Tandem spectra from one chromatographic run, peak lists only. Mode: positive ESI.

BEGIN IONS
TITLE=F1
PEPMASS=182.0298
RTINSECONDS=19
78.9679 140
80.9441 171
81.9525 107
94.9618 141
97.9687 999
98.9534 221
101.9485 97
108.9757 153
110.9546 232
112.9739 143
113.9628 271
117.9770 117
118.9431 112
126.9859 154
129.9839 162
130.9829 160
138.9596 97
141.0001 126
142.9801 125
144.9966 447
156.9985 216
159.0160 190
END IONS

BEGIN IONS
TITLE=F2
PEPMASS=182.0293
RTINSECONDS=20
78.9554 164
80.9452 438
97.9686 999
98.9559 342
98.9717 361
100.9308 201
108.9766 312
110.9551 284
110.9741 171
112.9712 461
113.9636 250
116.9660 256
118.9426 581
124.9704 173
126.9852 404
130.9808 376
131.9775 179
140.9758 175
142.9808 211
144.9975 705
146.9758 194
159.0153 337
END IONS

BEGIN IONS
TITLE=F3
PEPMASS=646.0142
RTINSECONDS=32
160.9895 76
173.0981 120
288.9899 81
368.8692 88
372.8702 81
418.3391 81
431.1267 101
444.8236 92
470.7482 78
470.9554 99
471.1668 83
478.2753 103
482.7642 80
491.2496 74
514.8234 80
514.9362 97
533.3610 80
538.1469 99
597.8044 103
621.4445 80
644.0047 999
646.0229 87
END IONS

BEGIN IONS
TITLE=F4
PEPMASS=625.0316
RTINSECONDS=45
393.9683 47
475.9916 43
477.9904 56
540.0046 157
541.0092 42
558.0149 59
622.0285 999
623.0316 358
END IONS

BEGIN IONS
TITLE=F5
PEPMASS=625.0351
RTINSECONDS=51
393.9676 49
477.9888 51
540.0048 143
541.0063 42
558.0153 53
622.0284 999
623.0315 333
END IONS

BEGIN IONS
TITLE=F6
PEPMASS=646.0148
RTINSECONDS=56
172.1057 96
274.9296 94
334.8051 87
340.9336 87
377.9669 70
391.7934 70
451.8371 73
455.9330 78
459.3270 90
475.4318 127
475.7179 78
477.7756 84
481.2934 87
482.7513 90
516.7607 113
528.6698 82
537.7506 84
563.0200 94
585.4203 78
593.6896 78
597.3964 75
644.0080 999
END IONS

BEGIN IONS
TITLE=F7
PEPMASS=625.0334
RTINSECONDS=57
475.9928 49
477.9877 71
540.0060 134
558.0139 45
622.0286 999
623.0315 346
END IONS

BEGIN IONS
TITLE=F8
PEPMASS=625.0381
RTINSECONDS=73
393.9691 49
455.9884 42
475.9926 49
477.9874 67
540.0060 159
558.0137 73
622.0282 999
623.0309 410
END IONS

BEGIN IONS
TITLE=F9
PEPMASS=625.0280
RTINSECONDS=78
393.9686 45
475.9937 43
477.9888 52
540.0053 143
541.0062 47
558.0144 46
622.0281 999
623.0312 341
END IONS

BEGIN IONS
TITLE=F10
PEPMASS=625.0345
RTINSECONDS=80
393.9707 46
477.9875 70
540.0056 139
558.0149 59
622.0283 999
623.0314 360
END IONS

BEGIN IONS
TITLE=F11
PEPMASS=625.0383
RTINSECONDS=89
393.9703 46
455.9858 41
475.9941 46
477.9884 69
540.0062 186
541.0060 47
558.0167 46
622.0278 999
623.0303 358
END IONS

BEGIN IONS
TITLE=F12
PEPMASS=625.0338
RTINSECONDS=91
393.9711 50
475.9937 53
477.9900 105
540.0037 179
541.0078 44
558.0135 72
622.0286 999
623.0308 403
END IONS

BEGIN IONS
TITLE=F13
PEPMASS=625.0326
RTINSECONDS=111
393.9698 53
477.9897 56
540.0057 116
558.0138 63
622.0282 999
623.0305 371
END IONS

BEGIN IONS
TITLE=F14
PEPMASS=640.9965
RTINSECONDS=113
188.0084 266
191.9615 347
254.9815 271
289.9064 277
319.0214 271
328.9878 254
351.9457 277
376.9158 283
410.7328 404
425.9776 294
435.9933 294
443.8594 300
465.2770 300
473.7334 318
491.8046 352
517.9935 271
521.0490 439
521.9843 254
527.9974 393
562.0146 312
583.0125 300
602.0177 999
END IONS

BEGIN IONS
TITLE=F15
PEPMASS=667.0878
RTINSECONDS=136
477.9885 53
540.0028 108
541.0153 42
622.0275 999
623.0343 136
624.0346 40
END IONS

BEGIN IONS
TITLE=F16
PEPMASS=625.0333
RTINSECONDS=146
393.9697 49
455.9855 45
477.9886 72
540.0051 145
541.0096 44
558.0155 52
622.0287 999
623.0313 382
END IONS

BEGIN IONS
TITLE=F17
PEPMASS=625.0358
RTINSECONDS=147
393.9696 42
475.9911 48
477.9874 59
540.0042 158
541.0054 41
558.0151 59
622.0287 999
623.0306 379
END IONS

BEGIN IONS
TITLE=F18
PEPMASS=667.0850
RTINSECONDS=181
395.9718 45
413.9819 60
475.9944 59
477.9851 64
540.0098 103
558.0106 46
602.0164 62
622.0292 999
622.1286 73
623.0353 195
END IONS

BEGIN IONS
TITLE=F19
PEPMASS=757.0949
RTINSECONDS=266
113.9838 112
136.0730 193
173.0771 96
288.9297 88
333.9577 110
359.3055 89
438.7433 89
440.8238 115
452.4793 144
487.2124 156
514.7580 96
534.9092 84
574.0459 100
592.1882 88
612.8256 95
622.0126 189
644.0134 999
644.1767 84
645.0001 224
646.0497 100
650.9387 89
731.9177 113
END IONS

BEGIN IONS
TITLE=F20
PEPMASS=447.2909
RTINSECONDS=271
80.9726 81
89.0566 95
123.0931 102
123.1130 99
129.1051 77
148.0494 84
165.0203 95
171.0482 78
192.0910 78
203.0588 76
273.9676 95
281.1718 78
300.9436 89
311.9482 76
314.2137 76
328.0401 93
350.2023 78
366.7870 74
372.3903 76
399.1071 92
429.0155 88
447.2913 999
END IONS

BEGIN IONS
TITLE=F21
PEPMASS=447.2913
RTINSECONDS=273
107.9690 168
120.0831 133
150.9300 113
152.0434 129
203.9238 115
204.8874 137
208.0670 122
226.0441 140
257.2884 153
268.0013 120
274.8469 117
278.8961 142
282.0325 124
291.1128 129
296.0659 135
319.0427 115
331.9768 144
342.8375 142
374.7112 221
406.2044 124
421.7085 126
447.2906 999
END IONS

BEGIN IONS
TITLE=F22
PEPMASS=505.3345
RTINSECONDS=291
117.0932 30
164.9156 22
171.1106 28
172.0958 23
176.9144 21
198.0808 24
220.0975 31
254.1093 31
332.8760 27
339.2102 26
340.8123 22
350.8725 29
350.9991 26
386.3500 32
392.1631 25
404.7553 21
404.9673 21
432.3784 30
443.1521 24
455.2538 23
501.7263 23
505.3336 999
END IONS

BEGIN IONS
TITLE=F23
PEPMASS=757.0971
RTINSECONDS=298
101.0633 104
124.0767 94
128.9493 73
136.0733 157
137.0282 88
137.0701 72
140.0627 83
172.0941 119
172.1114 97
240.1030 104
352.8303 79
357.8899 100
485.5113 85
561.0541 76
576.8503 88
605.2109 75
605.7051 75
613.0325 79
644.0095 999
644.1896 101
645.0125 83
749.9890 73
END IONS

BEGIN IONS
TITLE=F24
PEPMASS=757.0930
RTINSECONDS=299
136.0723 421
138.0541 104
173.0867 175
182.1301 108
208.8709 124
247.0784 114
250.1726 102
251.1295 108
330.9924 136
332.9086 98
333.9396 102
342.1017 104
392.9391 98
520.7317 114
543.8950 102
598.7282 159
622.0276 140
624.7595 159
643.5389 102
644.0082 999
645.0118 195
653.3505 110
END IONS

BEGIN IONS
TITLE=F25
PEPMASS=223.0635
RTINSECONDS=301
96.9388 199
101.9506 199
125.0730 183
133.0130 183
151.0279 248
155.0217 170
160.9919 170
162.9630 180
167.0543 193
169.0285 160
177.9710 248
178.9644 183
181.9369 157
182.9789 202
185.9221 268
191.0022 506
192.0049 222
207.0338 493
207.9580 160
208.0385 323
209.0116 999
210.9991 180
END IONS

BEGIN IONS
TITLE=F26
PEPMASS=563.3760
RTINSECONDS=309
111.0860 36
135.0917 30
158.0790 25
176.0587 25
186.9891 28
204.2562 28
206.0959 25
216.8884 25
282.1262 38
284.8980 25
391.8719 29
392.8210 27
422.0191 26
432.8705 26
451.2370 27
455.9116 26
456.7652 28
460.2092 26
465.5518 25
494.2594 28
523.9488 29
563.3778 999
END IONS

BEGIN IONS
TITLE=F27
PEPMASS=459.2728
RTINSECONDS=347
90.0991 333
104.9862 416
112.9039 442
125.0002 999
168.1201 403
212.8318 333
215.0069 480
226.0991 551
239.1306 416
254.1032 346
257.0782 577
284.8813 371
311.1133 333
319.1176 640
330.8153 346
338.9540 474
340.8271 352
347.2398 371
373.1276 333
380.9566 391
397.3419 340
405.4197 378
END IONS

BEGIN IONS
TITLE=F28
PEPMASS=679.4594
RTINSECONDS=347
172.0960 32
193.0678 25
226.8380 33
233.0788 46
254.1061 28
262.9254 26
306.8565 24
321.9614 28
330.3885 27
357.0103 29
404.1674 28
431.8534 26
455.7883 33
483.1092 27
510.6859 28
524.6315 25
538.7188 25
546.8478 32
581.0840 25
615.1460 33
632.1008 29
679.4583 999
END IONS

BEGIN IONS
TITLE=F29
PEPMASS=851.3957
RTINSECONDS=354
157.0683 84
172.1004 154
186.1120 91
194.0885 71
228.0824 73
249.1234 91
255.1063 74
260.2340 88
301.9310 74
319.0570 92
329.0421 90
342.9113 80
414.9828 95
436.8167 73
437.1917 999
438.1943 311
495.9538 91
576.0485 78
609.8862 80
612.0878 83
624.1584 80
741.1526 81
END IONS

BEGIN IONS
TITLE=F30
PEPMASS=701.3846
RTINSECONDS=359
120.9650 90
131.0484 94
278.9460 85
293.9080 82
312.9499 79
323.0826 153
380.1575 81
393.8934 82
431.0440 85
461.1223 90
531.5945 87
535.7741 82
545.1290 82
559.3738 93
621.4197 244
622.4255 169
623.4179 103
644.8912 91
646.7708 127
683.3985 135
684.3673 112
701.3846 999
END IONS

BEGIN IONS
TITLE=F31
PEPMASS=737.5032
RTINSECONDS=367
113.1068 53
165.9231 29
185.0882 36
235.9133 33
268.1283 37
311.1272 31
364.0167 31
381.0147 32
384.9444 43
431.1102 29
431.7420 34
436.8257 31
560.5458 37
562.1662 32
580.6913 37
599.2003 30
608.8359 38
624.1336 29
646.2199 37
650.8983 29
658.8557 33
737.5012 999
END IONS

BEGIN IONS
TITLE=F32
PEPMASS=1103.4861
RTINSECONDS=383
134.9923 90
136.0665 108
156.0830 146
225.1463 102
236.1483 112
240.0968 128
254.1042 189
272.0753 126
295.0372 155
333.2024 102
363.1749 96
377.1707 106
389.1882 112
548.5973 130
643.9872 173
764.6642 90
792.9879 92
829.9457 102
846.7605 112
897.5554 138
966.3098 94
1103.4862 999
END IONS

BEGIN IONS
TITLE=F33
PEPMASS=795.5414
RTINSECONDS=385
86.0633 81
124.9931 70
135.0040 67
172.1012 66
173.0956 62
220.9981 81
240.0754 65
262.9126 61
312.6827 67
339.9870 66
341.8481 71
433.0071 65
438.9017 59
457.8197 60
484.7057 77
496.5208 77
532.4431 105
537.8196 64
668.6339 60
725.2127 61
729.9374 121
795.5421 999
END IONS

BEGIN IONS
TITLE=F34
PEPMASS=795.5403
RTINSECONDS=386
120.9847 74
172.0968 101
177.1207 80
270.1211 82
370.8574 76
375.9362 76
394.1026 90
400.9802 91
424.9075 74
477.1541 79
501.8733 79
588.7487 95
602.0409 113
603.0267 77
648.4405 84
678.4786 82
690.2695 84
711.9344 123
713.9139 150
728.9867 87
766.8871 76
795.5388 999
END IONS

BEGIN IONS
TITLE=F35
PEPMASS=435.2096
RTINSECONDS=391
91.0982 126
108.0455 95
115.0756 370
116.0773 99
146.9837 225
164.9185 108
164.9375 99
201.0128 128
203.0472 218
221.0578 263
249.9097 126
261.0428 112
268.8482 101
272.1409 102
283.9557 112
286.8274 97
320.8706 117
321.1432 999
322.1426 339
326.8996 99
364.1151 102
369.1467 155
END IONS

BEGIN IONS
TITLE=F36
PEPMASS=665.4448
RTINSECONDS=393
216.1336 108
269.9316 84
272.1902 97
274.1585 84
307.8673 103
342.8229 92
373.9228 84
424.8009 87
439.2016 80
450.9287 88
457.9940 87
458.7219 90
469.3990 103
475.9822 90
483.8743 97
584.9774 124
616.7498 105
618.1034 82
622.0253 217
622.1037 87
623.0530 125
665.4454 999
END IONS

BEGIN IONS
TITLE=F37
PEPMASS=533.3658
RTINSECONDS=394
89.0603 34
99.0467 36
130.0806 28
132.0837 30
172.0977 31
194.1907 30
212.9129 36
252.9095 28
278.0800 29
284.1434 31
291.9208 31
292.8420 31
317.2023 31
331.3035 38
334.9394 32
344.8505 28
369.1937 31
402.8296 39
429.0444 32
437.8151 30
530.4904 36
533.3655 999
END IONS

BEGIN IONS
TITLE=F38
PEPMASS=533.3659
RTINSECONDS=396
160.9642 87
164.9301 69
164.9616 64
172.0999 76
186.1105 55
202.8719 57
236.9006 76
237.9391 68
269.1189 54
276.0447 63
296.8602 69
314.8661 70
315.8405 78
334.0776 55
334.8485 56
362.0695 59
383.1754 59
392.7499 64
439.6891 56
447.3177 68
473.8072 61
533.3655 999
END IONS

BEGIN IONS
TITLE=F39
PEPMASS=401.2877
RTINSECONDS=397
107.9732 67
113.9711 60
115.9606 145
116.9693 53
117.9532 48
125.9930 49
158.0790 51
167.0467 64
171.1392 55
172.0951 49
172.9542 57
180.1446 49
188.0999 53
223.1906 51
291.9435 83
314.9437 49
316.9857 56
347.9921 48
352.9498 54
391.9898 64
395.9637 51
401.2861 999
END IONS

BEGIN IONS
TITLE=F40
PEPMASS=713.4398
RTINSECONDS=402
162.1417 108
164.9206 79
175.0970 76
211.9855 96
225.0687 76
255.1085 73
268.1119 85
282.9916 75
402.4504 94
445.1058 75
469.1489 80
469.3815 72
475.1494 93
483.0303 73
542.8427 77
551.1146 75
572.2418 72
577.1414 83
594.7357 83
642.2279 96
710.4465 73
713.4394 999
END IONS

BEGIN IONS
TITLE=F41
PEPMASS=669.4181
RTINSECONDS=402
89.0603 48
131.0893 47
142.0681 43
155.0720 43
170.9545 46
172.0978 44
191.9587 47
209.0892 46
222.1551 43
234.2061 44
311.9130 46
329.2114 47
336.8851 43
364.8742 52
375.1308 54
406.0320 49
550.3541 57
550.9886 46
602.0185 53
622.0233 202
658.8960 47
669.4169 999
END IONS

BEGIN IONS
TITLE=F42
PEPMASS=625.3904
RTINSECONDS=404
393.9704 56
455.9862 44
475.9925 44
477.9875 68
540.0055 189
541.0067 46
558.0189 60
622.0284 999
623.0318 400
625.3886 135
END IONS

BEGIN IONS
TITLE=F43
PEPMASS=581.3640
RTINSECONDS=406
80.9494 73
107.9694 102
133.0842 92
140.0751 82
158.0840 97
173.0955 90
190.9877 77
191.0619 81
213.0581 82
224.1597 81
284.8678 90
287.1273 87
315.1873 77
351.1332 80
352.7520 105
353.1964 92
368.1897 87
403.1849 75
405.1874 82
409.0063 85
411.4667 85
581.3621 999
END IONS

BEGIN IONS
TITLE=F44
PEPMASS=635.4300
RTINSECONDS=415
89.0584 107
172.0977 80
173.1059 73
189.1129 92
292.8420 80
301.1886 92
309.1803 88
366.1666 77
371.1483 79
384.9130 73
386.7993 73
453.1477 74
472.8079 113
484.8017 80
502.9426 83
528.1346 73
535.2817 79
536.6855 77
548.1317 74
626.3007 76
633.3791 86
635.4347 999
END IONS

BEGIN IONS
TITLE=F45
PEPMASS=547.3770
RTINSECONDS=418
135.0016 46
164.9198 57
197.0607 50
198.0696 44
200.9565 47
208.0442 51
248.9351 64
260.1474 47
270.9746 53
282.1462 50
296.8671 50
300.8610 51
317.1999 47
328.0726 55
334.9067 45
344.7914 49
346.8545 60
373.1005 49
387.1608 44
448.8076 47
512.0347 64
547.3798 999
END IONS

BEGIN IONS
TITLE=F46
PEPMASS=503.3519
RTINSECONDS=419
126.9680 34
149.0139 42
153.0674 39
164.9233 36
164.9871 32
165.0944 33
166.0486 31
177.0070 49
186.9157 36
191.1169 34
199.1034 43
215.0768 31
222.8996 43
249.1108 35
254.0934 31
294.1262 39
302.9232 39
312.9217 38
378.2140 34
418.7376 34
428.8344 32
503.3526 999
END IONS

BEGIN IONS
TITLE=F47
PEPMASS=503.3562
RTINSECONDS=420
87.0455 121
98.9736 72
135.0063 80
162.0229 80
164.9268 143
177.1129 69
186.1096 83
249.9117 80
250.1444 69
268.1284 101
272.9157 68
336.9329 74
350.8242 72
356.8866 69
360.9923 69
413.9792 83
417.1766 83
446.2464 79
498.2501 82
501.3441 69
501.6508 79
503.3545 999
END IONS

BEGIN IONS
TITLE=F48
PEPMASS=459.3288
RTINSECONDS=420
133.0888 43
139.0113 44
172.1004 36
175.0025 48
194.9977 61
207.2278 40
241.0869 40
247.2036 37
248.8976 52
256.1418 44
267.0129 46
272.1575 46
306.1640 37
331.1626 61
332.8979 47
336.1955 40
346.7991 38
392.8329 64
456.4510 39
457.2725 66
457.3180 45
459.3274 999
END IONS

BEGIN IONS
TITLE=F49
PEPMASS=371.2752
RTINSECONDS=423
95.0882 130
124.0877 137
129.0013 118
139.1543 111
142.9440 90
164.9234 89
176.9171 87
189.1376 125
206.0788 124
218.9518 97
254.1043 120
259.9776 96
260.1090 122
263.2254 99
264.9378 113
264.9960 89
289.9710 101
320.1270 162
329.9575 89
359.3170 89
369.4371 97
371.2749 999
END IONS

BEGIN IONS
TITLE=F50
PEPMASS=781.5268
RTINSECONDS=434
169.0364 53
172.0925 45
173.0903 52
179.1161 62
184.0833 44
188.1081 53
233.1911 55
246.9940 58
254.1118 50
257.0780 50
268.1218 55
277.9938 62
302.8471 46
333.1821 48
341.8517 44
363.9445 45
426.9016 63
455.1901 47
455.7629 62
471.7581 49
592.7159 48
781.5238 999
END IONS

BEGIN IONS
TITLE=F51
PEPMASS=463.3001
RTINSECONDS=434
95.0532 83
97.9949 95
98.9854 88
112.0520 76
113.0412 75
137.1283 60
185.0746 85
186.0876 56
191.1498 71
197.0803 59
201.0805 65
211.1412 82
215.0914 58
217.0553 59
250.0248 77
252.9317 60
316.8271 80
316.9298 62
326.8745 65
331.2022 64
363.8118 102
463.3008 999
END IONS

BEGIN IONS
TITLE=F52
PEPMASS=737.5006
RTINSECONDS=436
89.0472 43
172.0950 66
173.1373 47
201.1847 44
203.0276 56
240.0894 59
301.7305 45
336.1302 43
336.9289 42
360.9391 43
411.8900 42
417.7940 47
455.8221 44
484.7535 46
502.7776 59
516.9274 43
538.7094 52
561.0586 67
635.8550 44
682.6379 42
720.5002 47
737.5005 999
END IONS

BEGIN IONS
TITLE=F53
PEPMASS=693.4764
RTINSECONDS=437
164.9282 55
202.8773 58
256.9312 54
267.9197 55
345.1995 69
354.1495 54
380.8319 49
382.1172 56
401.1590 49
428.7435 51
469.3468 50
477.2231 62
502.7863 53
510.6136 52
541.8192 67
579.0676 54
609.3210 68
640.5912 50
690.9219 118
691.0840 65
691.3505 51
693.4739 999
END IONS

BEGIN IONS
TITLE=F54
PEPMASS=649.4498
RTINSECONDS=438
121.0633 45
133.0841 48
133.9778 52
164.9194 42
172.0950 43
262.9219 42
274.8566 42
315.1940 42
320.9453 58
321.1519 46
322.8286 40
340.8266 48
340.9955 40
362.3038 45
365.8013 42
387.0729 47
394.8446 47
411.1518 46
574.2885 45
609.4437 46
646.8945 69
649.4476 999
END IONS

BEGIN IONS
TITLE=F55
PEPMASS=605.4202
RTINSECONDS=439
86.0576 43
147.0809 33
170.0536 38
186.1118 35
192.9433 34
268.1086 45
293.1652 36
298.0293 37
301.1506 37
323.0930 33
331.2236 34
358.6686 38
375.2512 39
375.2924 37
411.0610 37
545.2957 33
547.3032 34
547.8056 34
557.3254 45
601.1431 36
602.8480 72
605.4222 999
END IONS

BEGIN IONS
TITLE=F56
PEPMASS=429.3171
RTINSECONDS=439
87.0417 95
89.0584 67
132.1499 84
133.0588 71
164.9129 75
172.1002 73
173.1398 79
190.8776 69
197.1024 61
218.0727 73
244.8674 64
251.0379 83
263.1863 67
269.0665 67
298.8845 68
327.1691 73
339.2392 67
340.1846 77
365.8394 64
385.3069 96
409.0059 77
429.3158 999
END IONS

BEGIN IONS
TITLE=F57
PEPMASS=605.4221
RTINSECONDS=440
93.0709 53
133.0887 58
163.0366 43
188.0971 44
196.0488 43
208.0469 45
221.0009 44
245.0822 47
256.1320 40
261.1808 40
280.1159 41
309.0159 64
328.1660 39
352.8525 40
367.1107 41
376.2675 42
394.1024 67
421.8799 46
481.7814 47
530.8794 42
550.8439 51
605.4224 999
END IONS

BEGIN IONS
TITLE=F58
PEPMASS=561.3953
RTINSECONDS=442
103.0335 51
103.0819 49
107.9667 56
119.0114 50
135.0062 51
171.1080 46
172.0956 69
175.9530 53
185.0123 48
208.1158 50
241.0929 46
254.1020 49
257.0747 47
262.8543 54
276.1305 51
287.9430 49
340.0417 51
355.0220 61
444.3329 58
558.8288 72
559.0872 74
561.3939 999
END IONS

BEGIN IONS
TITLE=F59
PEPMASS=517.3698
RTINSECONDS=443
132.9947 31
157.0981 34
164.9272 50
169.0285 31
172.0976 43
179.1320 31
240.0857 31
262.0137 32
268.1086 31
276.8446 35
281.8356 33
315.1977 38
328.8441 31
338.9867 34
361.1469 33
394.8488 33
401.2309 40
433.1947 45
441.8720 32
514.7948 34
515.7935 34
517.3671 999
END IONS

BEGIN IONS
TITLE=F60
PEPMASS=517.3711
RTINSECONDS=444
107.9670 67
165.0356 92
172.0959 128
176.0612 68
177.1180 71
181.0530 61
198.9266 83
246.0858 61
254.0992 61
285.2121 67
305.0862 64
309.0789 78
310.2124 87
318.1129 65
357.1567 62
369.9580 63
402.1155 68
402.7776 65
442.8129 72
460.0085 68
471.1665 68
517.3691 999
END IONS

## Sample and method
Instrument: maXis
Run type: blank
Method: C18 reversed phase, positive mode, LC-MS/MS, maXis Impact
Data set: Swab background analysis of catchall buccal swabs
Tags: Swab background
